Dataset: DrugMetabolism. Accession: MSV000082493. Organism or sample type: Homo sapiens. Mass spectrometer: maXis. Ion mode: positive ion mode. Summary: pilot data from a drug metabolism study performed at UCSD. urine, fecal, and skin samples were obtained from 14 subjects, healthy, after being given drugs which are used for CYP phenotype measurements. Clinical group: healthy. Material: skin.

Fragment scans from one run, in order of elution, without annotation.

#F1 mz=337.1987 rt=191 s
109.064 4
181.087 2
231.123 3
277.132 3
335.149 7
335.184 24
335.228 3
337.199 100

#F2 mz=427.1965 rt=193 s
147.112 9
150.097 9
197.104 11
256.067 10
285.178 8
289.220 8
301.172 9
371.226 8
383.146 11
407.249 9
424.281 14
425.218 53
425.258 25
427.193 100

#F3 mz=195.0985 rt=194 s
85.064 6
99.000 5
107.082 7
121.097 5
132.978 5
137.094 11
159.062 5
172.978 8
173.080 7
177.119 5
185.053 4
185.087 6
193.033 5
195.098 100

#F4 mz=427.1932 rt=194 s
109.063 9
123.041 9
123.081 8
215.053 6
285.022 8
330.816 7
335.139 10
345.170 6
346.230 7
351.209 9
407.067 8
411.110 8
425.214 57
427.194 100

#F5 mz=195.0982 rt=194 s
98.972 6
106.074 8
119.045 7
135.034 8
135.052 10
135.107 8
136.006 7
137.090 6
138.054 7
143.018 9
151.118 10
163.069 8
167.091 8
195.098 100

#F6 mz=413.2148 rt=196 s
149.093 5
187.119 6
195.083 5
204.090 5
215.122 6
261.117 5
276.994 5
302.109 5
323.122 6
325.197 5
335.113 9
411.205 18
411.348 6
413.219 100

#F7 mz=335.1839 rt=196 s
113.959 1
127.070 1
149.060 2
150.060 1
184.072 1
191.143 1
223.821 1
261.836 1
289.074 1
333.095 2
333.152 2
333.167 2
333.202 2
335.184 100

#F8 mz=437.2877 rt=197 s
97.024 4
102.060 4
141.055 5
167.070 4
177.069 4
192.130 4
235.098 4
251.147 4
311.109 4
335.201 4
435.199 21
435.235 74
435.273 39
437.288 100

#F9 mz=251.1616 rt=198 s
125.092 4
153.094 4
191.112 5
195.968 4
207.148 4
210.092 4
215.021 4
229.113 7
232.144 5
233.079 3
233.162 4
234.165 4
243.093 4
251.162 100

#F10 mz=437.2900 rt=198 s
195.103 7
217.084 8
223.128 7
251.019 7
290.165 8
292.166 8
319.160 8
363.108 7
399.212 8
402.240 7
417.223 7
435.240 79
435.271 55
437.288 100

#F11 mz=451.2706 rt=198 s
227.136 7
245.142 6
291.123 7
305.177 11
335.181 16
349.197 9
393.230 10
394.229 7
395.248 7
431.236 8
449.215 20
449.252 62
449.289 11
451.267 100

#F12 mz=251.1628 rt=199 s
104.017 9
109.099 11
137.128 5
175.102 6
187.110 7
191.105 6
195.035 6
215.138 7
220.110 6
222.100 9
230.064 10
232.076 6
238.097 9
251.163 100

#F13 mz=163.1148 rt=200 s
105.031 100
106.038 9
127.089 5
129.914 3
137.054 5
149.062 5
151.070 6
160.072 6
163.116 4

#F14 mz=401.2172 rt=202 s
125.096 47
157.083 69
179.112 35
189.113 75
213.111 72
217.145 76
227.128 100
245.129 69
273.147 46
345.126 38
387.252 46
399.162 36
399.198 50
399.311 40

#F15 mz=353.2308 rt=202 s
83.045 3
95.079 3
106.035 3
158.999 3
197.075 3
244.099 3
257.153 3
265.132 3
283.164 3
285.102 3
306.089 3
351.184 6
351.210 8
353.231 100

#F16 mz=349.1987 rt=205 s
151.110 3
171.096 3
208.077 3
225.108 3
233.113 3
260.110 3
262.133 3
277.219 3
283.163 4
316.179 3
347.103 3
347.150 14
347.181 10
349.198 100

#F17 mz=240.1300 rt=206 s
105.030 20
117.088 12
163.074 100
164.077 8

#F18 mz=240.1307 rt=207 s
105.030 19
117.088 12
163.073 100
164.078 9

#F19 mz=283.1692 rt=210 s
107.045 100
145.062 10
149.016 10
153.094 13
183.071 9
189.124 43
189.151 11
222.085 14
236.084 11
236.100 11
250.062 11
255.101 10
265.144 14
283.172 69

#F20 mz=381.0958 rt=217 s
127.075 6
145.098 6
163.080 8
220.120 6
233.076 38
244.123 7
254.077 7
261.184 8
361.197 7
361.275 8
379.167 17
379.211 19
379.242 8
381.096 100

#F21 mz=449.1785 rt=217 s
133.061 2
193.127 2
203.129 2
205.085 2
227.130 3
241.141 5
245.135 3
249.110 2
333.094 5
391.216 3
411.240 6
447.193 2
447.240 7
449.180 100

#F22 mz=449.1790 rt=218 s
99.037 2
133.062 4
227.116 4
245.141 2
259.149 3
276.130 3
333.094 3
334.095 2
347.180 3
351.205 4
411.241 3
429.241 4
447.265 9
449.179 100

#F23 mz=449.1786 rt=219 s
149.020 17
149.058 34
150.060 5
193.089 9
228.118 5
291.156 5
333.106 8
429.254 4
430.250 5
433.267 5
446.309 4
447.243 17
447.268 18
449.181 100

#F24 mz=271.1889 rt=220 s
135.010 9
137.094 6
147.116 8
153.088 6
155.108 7
157.087 6
158.976 6
176.989 6
211.111 6
212.149 7
233.152 6
236.065 6
269.207 11
271.188 100

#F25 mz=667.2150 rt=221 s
337.105 53
338.110 16
353.100 100
354.103 22
355.114 3

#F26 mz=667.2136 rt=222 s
337.105 49
337.165 3
338.109 10
339.123 3
353.099 100
354.104 26
355.105 7
664.396 3

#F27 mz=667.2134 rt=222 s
209.112 6
337.105 52
338.110 19
339.112 7
351.185 9
352.185 8
353.099 100
354.103 30
429.179 6
609.249 6
609.320 6
665.348 10
665.412 6
665.451 6

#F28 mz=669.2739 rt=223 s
227.144 8
337.108 60
338.109 16
343.111 5
353.101 46
353.160 8
383.188 10
493.192 6
549.237 6
609.255 17
610.264 12
666.404 7
667.346 15
669.272 100

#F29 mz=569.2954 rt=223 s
123.038 10
143.105 12
163.108 11
175.096 9
209.118 9
301.102 11
393.233 9
473.202 10
513.243 9
566.304 10
566.376 31
567.264 17
567.315 36
569.292 100

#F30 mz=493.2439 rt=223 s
85.057 4
127.112 5
169.103 5
219.121 5
305.133 5
319.188 4
325.162 5
337.102 6
439.274 4
490.281 4
491.213 6
491.261 13
491.317 10
493.243 100

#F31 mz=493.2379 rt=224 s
143.104 7
207.108 5
261.114 5
328.157 7
347.209 5
351.680 5
417.240 5
431.244 5
475.325 5
490.170 7
490.256 6
491.260 19
491.309 16
493.241 100

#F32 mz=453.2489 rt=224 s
93.910 7
135.111 4
196.085 4
254.148 4
267.123 5
281.123 4
317.088 4
339.274 6
361.107 5
375.025 4
433.248 6
451.229 13
451.267 28
453.248 100

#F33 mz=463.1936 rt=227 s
123.039 5
265.138 2
280.160 2
323.078 3
342.164 2
345.652 2
347.107 11
380.182 2
403.236 2
443.283 3
445.237 3
460.236 3
461.255 8
463.192 100

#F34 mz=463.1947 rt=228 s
211.096 2
243.086 2
276.165 2
279.153 3
285.156 2
318.193 2
337.116 4
342.059 2
347.117 9
461.182 3
461.218 4
461.244 5
461.287 5
463.192 100

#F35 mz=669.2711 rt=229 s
277.178 7
337.101 5
338.111 6
353.103 10
371.206 5
372.168 7
426.218 5
429.199 5
549.232 9
560.724 7
609.248 24
610.254 7
667.326 9
669.271 100

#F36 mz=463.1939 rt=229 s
123.039 4
143.104 4
173.077 5
209.100 4
268.943 5
296.134 6
307.161 5
349.308 5
427.259 6
447.268 4
455.141 5
461.254 19
461.291 10
463.196 100

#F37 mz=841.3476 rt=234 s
234.090 11
323.053 8
445.265 8
455.231 13
516.126 8
647.779 8
690.693 9
721.301 17
722.297 10
781.329 11
781.404 8
782.327 9
837.444 8
841.349 100

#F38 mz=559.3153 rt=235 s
209.142 37
249.145 32
285.100 32
285.135 32
368.249 41
387.211 32
399.146 31
419.244 29
422.254 34
445.252 39
539.287 44
548.155 32
557.263 45
557.308 100

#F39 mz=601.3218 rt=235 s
175.136 19
209.120 13
227.128 42
235.094 12
365.137 29
366.135 12
397.231 21
411.153 14
413.223 29
583.309 34
584.318 30
598.334 100
599.327 46
601.314 13

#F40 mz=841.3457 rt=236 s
221.146 2
261.171 2
279.151 3
280.179 2
339.203 4
399.215 3
518.149 2
721.300 8
722.309 3
729.756 2
742.967 3
781.330 22
782.318 4
841.347 100

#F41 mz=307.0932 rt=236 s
189.087 9
203.150 5
204.176 6
218.198 5
227.052 14
227.121 6
230.999 5
235.061 7
235.088 6
245.068 21
263.083 16
305.084 6
305.167 6
307.095 100

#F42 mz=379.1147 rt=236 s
95.076 3
126.098 3
159.114 3
194.969 3
229.184 3
246.157 3
263.132 3
320.231 3
331.211 3
341.856 3
377.205 9
377.231 4
377.341 3
379.116 100

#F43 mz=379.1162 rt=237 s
119.085 5
149.063 5
165.125 5
180.146 4
249.145 6
265.071 4
267.160 5
304.129 4
348.994 3
353.179 3
359.172 3
377.227 6
377.283 3
379.115 100

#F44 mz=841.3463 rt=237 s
199.109 3
237.156 3
309.079 3
339.190 8
438.080 3
459.248 4
481.217 3
601.258 3
661.292 4
721.301 7
781.324 23
782.331 10
783.328 3
841.348 100

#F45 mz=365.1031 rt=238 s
98.983 16
131.081 30
139.071 15
178.098 19
211.090 23
230.071 16
233.146 19
277.089 15
303.227 16
305.137 16
334.098 16
351.190 19
363.302 17
365.106 100

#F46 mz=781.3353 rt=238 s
159.100 8
219.115 8
324.214 7
337.102 7
431.161 7
463.238 10
463.378 7
531.573 8
551.571 7
721.317 12
766.426 7
777.453 12
779.370 11
781.327 100

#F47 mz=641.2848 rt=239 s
189.113 5
227.060 5
227.125 11
228.133 5
245.068 15
330.661 6
338.104 5
393.122 5
453.172 24
471.194 8
638.324 5
639.269 5
639.335 15
641.283 100

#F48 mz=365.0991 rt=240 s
149.017 3
165.097 3
177.081 4
180.963 5
215.121 3
243.101 4
247.106 3
276.152 2
320.229 3
347.190 3
349.205 3
357.110 4
363.213 8
365.102 100

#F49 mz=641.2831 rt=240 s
143.106 16
227.128 27
245.068 12
263.091 9
329.132 12
337.097 10
354.218 10
453.197 20
453.244 11
454.187 9
471.190 11
639.330 16
639.375 23
641.291 100

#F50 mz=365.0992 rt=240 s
102.051 5
109.096 5
152.993 6
162.981 9
180.986 14
198.999 7
237.057 7
245.143 4
255.062 5
325.951 4
331.223 4
363.214 12
363.253 6
365.097 100

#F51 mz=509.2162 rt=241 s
169.101 10
210.146 9
224.098 11
267.159 10
280.265 10
350.170 10
377.697 12
413.125 11
506.213 11
506.287 11
506.385 9
507.264 23
507.295 21
509.216 100

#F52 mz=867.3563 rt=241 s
143.106 8
305.186 6
311.062 5
331.189 4
365.214 9
425.236 5
437.193 8
453.144 6
453.179 7
596.943 4
807.340 18
808.342 7
865.394 8
867.364 100

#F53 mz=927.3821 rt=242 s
239.139 2
365.230 2
437.201 2
439.200 2
511.295 2
520.175 2
747.302 2
807.343 2
807.372 3
867.359 12
868.361 6
869.122 2
886.996 2
927.382 100

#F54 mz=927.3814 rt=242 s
209.078 3
406.198 2
463.270 3
627.253 3
687.317 3
807.338 4
808.347 5
867.360 17
868.374 5
869.365 4
923.500 4
924.512 3
925.410 3
927.380 100

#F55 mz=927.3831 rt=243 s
223.095 2
349.213 3
425.233 3
477.260 2
638.243 3
694.980 2
747.320 8
807.324 3
867.366 18
868.359 11
869.367 7
923.414 2
924.383 2
927.381 100

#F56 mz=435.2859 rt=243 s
121.098 8
128.032 6
157.087 5
167.014 5
171.095 6
206.146 6
217.155 6
244.221 8
349.799 6
417.278 29
418.312 7
433.251 26
433.307 12
435.284 100

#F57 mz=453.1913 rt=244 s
93.051 3
139.116 4
229.151 5
233.154 4
248.134 5
265.936 4
292.174 3
303.119 3
328.191 4
341.168 4
450.247 4
451.238 12
451.267 15
453.188 100

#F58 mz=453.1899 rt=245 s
83.080 7
121.027 8
151.110 7
215.019 6
243.034 6
296.101 6
309.673 6
351.188 7
433.277 8
450.382 6
451.232 12
451.269 29
451.353 6
453.192 100

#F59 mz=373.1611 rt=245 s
135.051 8
149.056 8
151.113 7
159.095 9
171.052 7
177.158 7
183.046 7
217.056 8
223.151 8
258.112 7
268.260 21
270.275 8
371.216 8
373.163 100

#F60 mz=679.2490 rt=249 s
283.027 5
337.104 57
337.276 4
338.109 14
365.137 100
365.229 13
366.137 23
366.236 5
367.161 6
619.219 6
635.197 16
636.201 9
677.388 5
677.443 5

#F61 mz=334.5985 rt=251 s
105.030 34
149.058 100
150.061 32
151.063 4
179.001 7
197.012 9
215.021 5
267.054 5
285.066 8

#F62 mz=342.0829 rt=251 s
105.030 95
106.034 7
149.058 100
150.060 13
163.074 13
212.987 7
239.000 24
265.016 19
281.029 8
283.027 82
284.030 12
285.029 7
340.115 11
342.082 21

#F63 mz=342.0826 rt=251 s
105.030 71
149.057 100
150.061 11
163.075 10
212.986 5
220.990 4
239.001 16
265.015 14
281.029 6
283.026 81
284.029 16
285.026 8
340.114 7
342.084 17

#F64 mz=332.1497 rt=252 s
105.029 9
149.058 100
150.060 9
269.267 4

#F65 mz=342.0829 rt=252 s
105.030 100
106.034 14
149.057 90
150.061 13
163.074 31
212.980 8
239.001 17
265.016 19
281.035 17
282.985 7
283.027 76
284.028 12
340.113 23
342.082 27

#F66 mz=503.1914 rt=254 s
99.041 4
105.027 4
149.058 100
150.061 11
193.086 20
194.091 3
293.102 9
337.131 13
501.294 5

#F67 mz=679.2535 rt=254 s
321.242 4
337.106 51
338.106 9
365.137 100
365.233 4
366.141 28
442.859 3
677.385 4

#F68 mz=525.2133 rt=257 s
81.072 3
143.100 4
149.055 6
157.081 5
183.108 3
261.095 3
261.115 5
305.096 8
489.359 4
522.335 4
523.218 3
523.278 5
523.324 7
525.209 100

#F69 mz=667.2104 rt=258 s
215.059 5
337.106 100
337.227 6
338.109 11
339.118 6
351.161 6
351.202 5
351.262 6
353.082 11
370.192 6
371.211 7
391.235 6
525.190 7
665.414 5

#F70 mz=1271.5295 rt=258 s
252.048 2
267.132 2
309.190 2
690.416 2
943.339 2
1151.490 3
1169.417 2
1211.456 2
1211.520 4
1212.514 4
1213.495 2
1249.157 2
1269.507 2
1271.530 100

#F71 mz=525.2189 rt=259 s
77.010 5
141.097 6
223.125 6
251.121 7
259.120 6
261.107 6
305.104 10
367.258 5
373.230 5
403.182 8
522.305 7
523.259 5
523.315 7
525.211 100

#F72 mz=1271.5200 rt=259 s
229.102 4
234.102 3
405.261 3
650.850 3
851.383 3
1031.435 3
1092.477 3
1151.486 5
1211.513 9
1212.496 4
1215.553 5
1240.789 3
1269.791 3
1271.530 100

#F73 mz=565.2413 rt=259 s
167.067 3
178.117 3
183.139 3
195.074 4
197.081 3
301.120 3
337.105 100
338.112 30
347.208 4
356.673 3
505.312 4
549.307 4
562.346 11
563.358 31

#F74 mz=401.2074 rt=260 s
115.952 6
238.967 5
321.665 5
327.248 5
336.982 5
339.243 6
347.258 5
349.001 5
355.147 6
369.715 6
379.024 6
399.276 10
399.312 8
401.208 100

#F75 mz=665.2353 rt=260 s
337.104 41
338.109 12
351.121 100
352.122 22
663.335 4
663.370 6
663.420 3

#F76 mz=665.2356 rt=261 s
337.105 67
338.105 20
351.122 100
352.124 21
353.129 3

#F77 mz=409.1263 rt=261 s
99.078 6
163.082 7
199.140 8
207.127 6
275.067 9
281.071 6
293.170 10
308.283 6
317.214 6
371.263 6
407.148 28
407.200 7
407.286 9
409.131 100

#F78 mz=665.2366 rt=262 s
333.209 3
337.105 73
338.107 20
351.122 100
352.124 23
353.127 5

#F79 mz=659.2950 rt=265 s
163.091 3
196.175 3
337.105 14
345.133 4
345.179 100
346.185 11
347.188 9
347.227 4
363.183 3
645.370 3
656.394 3
657.359 3
657.387 4
657.746 4

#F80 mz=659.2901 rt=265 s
183.100 14
199.130 12
209.119 14
225.082 10
263.125 10
295.113 10
337.103 28
338.110 15
345.177 100
347.156 21
436.096 10
509.754 10
602.307 13
657.390 13

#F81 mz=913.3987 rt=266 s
162.991 10
325.165 14
415.207 12
417.218 8
475.245 9
620.726 8
638.376 11
909.497 8
909.533 9
909.589 10
910.498 8
910.552 12
911.512 11
913.402 100

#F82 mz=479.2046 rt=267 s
139.074 5
165.162 5
233.160 5
261.227 5
290.214 6
293.175 5
312.009 5
431.288 6
459.328 6
463.330 5
476.337 6
477.286 10
477.315 13
479.204 100

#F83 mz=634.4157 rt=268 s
142.081 22
154.088 15
172.095 11
337.101 12
365.135 69
366.137 11
436.344 16
454.353 100
455.360 13
472.368 17
616.410 15
631.360 10
631.416 13
632.365 13

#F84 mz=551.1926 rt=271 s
105.029 3
149.058 100
150.063 10
193.085 37
263.149 3
293.214 3
333.099 6
341.104 8
342.113 8
513.314 3
548.367 5
549.285 3
549.340 10
549.371 9

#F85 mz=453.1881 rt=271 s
119.077 3
163.113 3
193.166 3
205.163 3
217.045 3
217.095 3
247.145 3
274.168 4
282.079 3
317.194 4
433.289 4
435.310 4
451.353 4
453.189 100

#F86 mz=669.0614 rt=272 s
89.055 6
166.087 5
177.113 10
190.126 4
254.131 6
289.189 4
353.173 4
397.238 4
665.344 6
666.416 4
666.714 4
667.072 8
667.392 8
669.059 100

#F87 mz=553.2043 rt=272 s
106.047 2
149.058 1
155.098 1
166.091 1
193.087 1
227.130 1
333.095 5
388.305 1
431.166 1
550.622 1
551.321 10
551.572 2
551.655 7
553.204 100

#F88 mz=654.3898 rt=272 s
89.056 6
177.112 9
232.132 5
254.143 5
291.230 6
335.166 7
337.105 27
353.179 9
646.725 6
651.327 6
652.044 10
652.386 19
652.721 17
654.386 100

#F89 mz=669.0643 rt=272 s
144.073 7
177.111 14
219.125 4
232.132 7
311.700 5
327.251 4
333.210 5
365.140 7
451.226 6
661.399 5
666.718 8
667.077 10
667.397 16
669.059 100

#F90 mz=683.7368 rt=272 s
243.157 6
291.233 5
337.105 23
338.109 20
338.196 5
365.135 33
366.140 54
367.138 14
680.359 6
680.461 15
681.388 7
681.746 22
682.079 17
683.735 100

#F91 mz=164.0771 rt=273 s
105.030 100
106.034 9
164.077 34
